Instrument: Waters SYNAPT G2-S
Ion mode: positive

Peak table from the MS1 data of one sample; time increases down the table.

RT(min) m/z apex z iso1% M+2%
16.46 394.435 4.4e2 - - -
16.46 326.098 4.3e2 - - -
16.46 227.001 4.0e2 - - -
16.48 365.105 9.2e2 - - -
16.48 317.103 6.9e2 - - -
16.48 407.183 6.6e2 - - -
16.48 360.121 6.4e2 - - -
16.48 389.091 5.9e2 - - -
16.48 360.329 5.6e2 - - -
16.48 307.056 5.6e2 - - -
16.48 422.187 5.2e2 - - -
16.48 291.991 4.7e2 - - -
16.48 263.097 4.6e2 - - -
16.48 317.040 4.4e2 - - -
16.49 637.296 6.4e2 - - -
16.49 221.079 6.0e2 - - -
16.49 300.213 5.6e2 - - -
16.49 407.330 4.7e2 - - -
16.49 354.280 4.5e2 - - -
16.49 262.105 4.3e2 - - -
16.49 238.044 4.3e2 - - -
16.49 279.100 4.1e2 - - -
16.49 350.194 4.1e2 - - -
16.49 803.635 4.1e2 - - -
16.51 355.093 5.8e2 - - -
16.51 365.149 4.8e2 - - -
16.53 389.391 8.3e2 - - -
16.53 290.069 8.2e2 - - -
16.53 614.473 7.4e2 - - -
16.53 332.052 6.4e2 - - -
16.53 283.044 5.6e2 - - -
16.53 379.131 4.3e2 - - -
16.53 520.130 4.2e2 - - -
16.53 824.757 4.1e2 - - -
16.53 764.628 4.1e2 - - -
16.53 290.097 4.1e2 - - -
16.53 212.125 4.0e2 - - -
16.54 269.299 1.1e3 - - -
16.54 170.079 5.7e2 - - -
16.54 663.445 5.3e2 - - -
